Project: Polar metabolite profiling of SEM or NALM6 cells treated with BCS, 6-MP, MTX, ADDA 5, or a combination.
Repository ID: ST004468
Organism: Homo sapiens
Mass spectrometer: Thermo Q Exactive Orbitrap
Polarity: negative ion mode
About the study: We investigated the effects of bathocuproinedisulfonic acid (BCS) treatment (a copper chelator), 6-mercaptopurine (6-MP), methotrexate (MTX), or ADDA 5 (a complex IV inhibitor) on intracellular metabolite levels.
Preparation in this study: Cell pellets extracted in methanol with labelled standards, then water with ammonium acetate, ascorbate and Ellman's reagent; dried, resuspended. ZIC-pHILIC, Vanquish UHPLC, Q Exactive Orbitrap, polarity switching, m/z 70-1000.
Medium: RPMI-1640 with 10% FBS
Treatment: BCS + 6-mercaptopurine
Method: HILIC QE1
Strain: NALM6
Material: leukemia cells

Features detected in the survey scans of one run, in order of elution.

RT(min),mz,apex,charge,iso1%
5.96,273.062,7.6e5,-,-
5.96,289.057,7.3e5,-,-
5.96,313.105,7.3e5,-,-
5.96,375.058,7.2e5,-,-
5.96,563.107,7.0e5,-,-
5.96,286.057,6.9e5,-,-
5.96,184.025,6.9e5,-,-
5.96,235.046,6.8e5,-,-
5.96,401.067,6.7e5,-,-
5.96,229.959,6.6e5,-,-
5.96,311.089,6.6e5,-,-
5.96,300.037,6.4e5,-,-
5.96,689.026,6.4e5,1,27
5.96,463.056,6.3e5,-,-
5.96,511.076,6.1e5,-,-
5.96,475.055,6.0e5,-,-
5.96,322.997,6.0e5,-,-
5.96,387.105,5.9e5,-,-
5.96,351.960,5.9e5,-,-
5.96,551.108,5.8e5,-,-
5.96,314.052,5.8e5,-,-
5.96,525.010,5.8e5,-,-
5.96,193.062,5.8e5,-,-
5.96,457.057,5.5e5,-,-
5.96,286.003,5.5e5,-,-
5.96,229.035,5.5e5,-,-
5.96,272.042,5.4e5,-,-
5.96,211.073,5.3e5,-,-
5.96,178.072,5.3e5,-,-
5.96,257.031,5.3e5,-,-
5.96,362.046,5.2e5,-,-
5.96,330.047,5.2e5,-,-
5.96,225.052,5.2e5,-,-
5.96,287.089,5.2e5,-,-
5.96,425.989,5.2e5,-,-
5.96,329.100,5.2e5,-,-
5.96,290.033,5.1e5,-,-
5.96,363.030,5.0e5,-,-
5.96,245.039,5.0e5,-,-
5.96,319.004,5.0e5,-,-
5.96,326.089,5.0e5,-,-
5.96,513.046,4.9e5,-,-
5.96,412.083,4.9e5,-,-
5.96,88.040,4.8e5,-,-
5.96,243.063,4.8e5,-,-
5.96,412.959,4.8e5,-,-
5.96,198.041,4.7e5,-,-
5.96,142.051,4.7e5,-,-
5.96,368.983,4.6e5,-,-
5.96,320.063,4.6e5,-,-
5.96,244.008,4.5e5,-,-
5.96,194.046,4.4e5,-,-
5.96,463.085,4.4e5,-,-
5.96,245.078,4.3e5,-,-
5.96,267.063,4.3e5,-,-
5.96,318.047,4.2e5,-,-
6.04,233.031,6.2e6,1,7
6.04,89.025,6.1e6,-,-
6.04,130.023,2.9e6,-,-
6.04,272.003,2.0e6,-,-
6.04,384.051,1.3e6,-,-
6.04,297.047,1.2e6,-,-
6.04,271.058,1.1e6,-,-
6.04,254.016,1.0e6,-,-
6.04,72.993,7.6e5,-,-
6.04,279.036,6.5e5,-,-
6.07,189.021,5.0e6,-,-
6.07,125.025,2.5e6,-,-
6.07,159.011,9.2e5,-,-
6.09,377.033,6.2e6,1,10
6.09,255.063,5.9e6,-,-
6.09,298.003,5.7e6,-,-
6.09,407.065,5.6e6,1,12
6.09,180.067,5.4e6,-,-
6.09,153.067,4.9e6,-,-
6.09,274.057,4.9e6,-,-
6.09,335.063,4.7e6,1,8
6.09,382.966,4.6e6,1,19
6.09,123.999,4.5e6,-,-
6.09,485.079,4.5e6,1,16
6.09,518.964,4.4e6,1,29
6.09,269.040,4.3e6,-,-
6.09,321.001,3.9e6,-,-
6.09,333.019,3.6e6,1,12
6.09,304.068,3.4e6,1,12
6.09,247.046,3.4e6,-,-
6.09,322.003,3.4e6,1,15
6.09,323.063,3.3e6,-,-
6.09,278.013,3.1e6,-,-
6.09,272.089,3.0e6,1,12
6.09,452.042,3.0e6,-,-
6.09,275.041,2.7e6,-,-
6.09,228.997,2.7e6,-,-
6.09,275.022,2.6e6,-,-
6.09,413.067,2.4e6,1,26
6.09,492.069,2.3e6,-,-
6.09,307.003,2.2e6,-,-
6.09,135.057,2.2e6,-,-
6.09,289.029,2.2e6,-,-
6.09,350.994,1.9e6,1,19
6.09,272.003,1.9e6,-,-
6.09,149.036,1.9e6,-,-
6.09,586.993,1.9e6,-,-
6.09,431.095,1.7e6,-,-
6.09,461.076,1.7e6,-,-
6.09,273.073,1.7e6,-,-
6.09,436.046,1.7e6,-,-
6.09,292.068,1.6e6,1,4
6.09,277.057,1.6e6,-,-
6.09,248.078,1.5e6,-,-
6.09,428.078,1.5e6,1,32
6.09,319.988,1.4e6,-,-
6.09,164.059,1.4e6,-,-
6.09,291.036,1.4e6,-,-
6.09,265.057,1.4e6,-,-
6.09,229.987,1.4e6,-,-
6.09,303.036,1.4e6,-,-
6.09,302.052,1.3e6,-,-
6.09,229.083,1.3e6,-,-
6.09,555.021,1.3e6,-,-
6.09,300.019,1.2e6,-,-
6.09,350.976,1.2e6,-,-
6.09,432.062,1.2e6,-,-
6.09,291.975,1.2e6,-,-
6.09,342.095,1.2e6,-,-
6.09,301.068,1.2e6,-,-
6.09,150.002,1.1e6,-,-
6.09,245.031,1.1e6,-,-
6.09,241.021,1.1e6,-,-
6.09,183.030,1.1e6,-,-
6.09,276.988,1.1e6,-,-
6.09,245.972,1.1e6,-,-
6.09,563.107,1.1e6,1,34
6.09,419.084,1.1e6,-,-
6.09,377.052,1.1e6,-,-
6.09,351.012,1.1e6,-,-
6.09,291.009,1.1e6,-,-
6.09,505.003,1.0e6,-,-
6.09,489.008,9.3e5,-,-
6.09,595.098,9.3e5,-,-
6.09,256.047,9.3e5,-,-
6.09,277.038,9.2e5,-,-
6.09,336.021,9.1e5,-,-
6.09,275.980,9.0e5,-,-
6.09,353.009,8.9e5,-,-
6.09,179.046,8.9e5,-,-
6.09,229.959,8.8e5,-,-
6.09,156.030,8.7e5,-,-
6.09,311.053,8.7e5,-,-
6.09,307.970,8.7e5,-,-
6.09,303.084,8.6e5,-,-
6.09,305.051,8.3e5,-,-
6.09,361.023,8.1e5,-,-
6.09,244.047,8.1e5,-,-
6.09,316.068,8.0e5,-,-
6.09,229.977,7.8e5,-,-
6.09,227.068,7.8e5,-,-
6.09,389.074,7.8e5,-,-
6.09,245.078,7.8e5,-,-
6.09,380.986,7.5e5,-,-
6.09,311.089,7.5e5,-,-
6.09,593.960,7.4e5,-,-
6.09,229.036,7.2e5,-,-
6.09,254.079,7.2e5,-,-
6.09,333.047,6.9e5,-,-
6.09,273.062,6.8e5,-,-
6.09,263.041,6.7e5,-,-
6.09,373.023,6.6e5,-,-
6.09,360.073,6.5e5,-,-
6.09,287.041,6.5e5,-,-
6.09,381.971,6.4e5,-,-
6.09,350.010,6.2e5,-,-
6.09,688.003,6.0e5,-,-
6.09,276.073,5.8e5,-,-
6.09,393.039,5.7e5,-,-
6.09,321.047,5.7e5,-,-
6.09,357.095,5.7e5,-,-
6.09,300.073,5.6e5,-,-
6.09,314.052,5.5e5,-,-
6.09,225.052,5.2e5,-,-
6.09,587.111,5.2e5,1,24
6.09,447.091,5.0e5,-,-
6.09,413.085,5.0e5,-,-
6.09,277.995,5.0e5,-,-
6.09,244.008,5.0e5,-,-
6.09,187.025,4.9e5,-,-
6.09,319.068,4.9e5,-,-
6.09,449.076,4.8e5,-,-
6.09,294.084,4.8e5,-,-
6.09,289.057,4.8e5,-,-
6.09,380.057,4.7e5,-,-
6.09,465.070,4.7e5,-,-
6.09,446.106,4.6e5,-,-
6.09,412.083,4.6e5,-,-
6.09,137.025,4.6e5,-,-
6.09,245.039,4.6e5,-,-
6.09,246.024,4.5e5,-,-
6.09,177.031,4.5e5,-,-
6.09,245.016,4.5e5,-,-
6.09,329.100,4.5e5,-,-
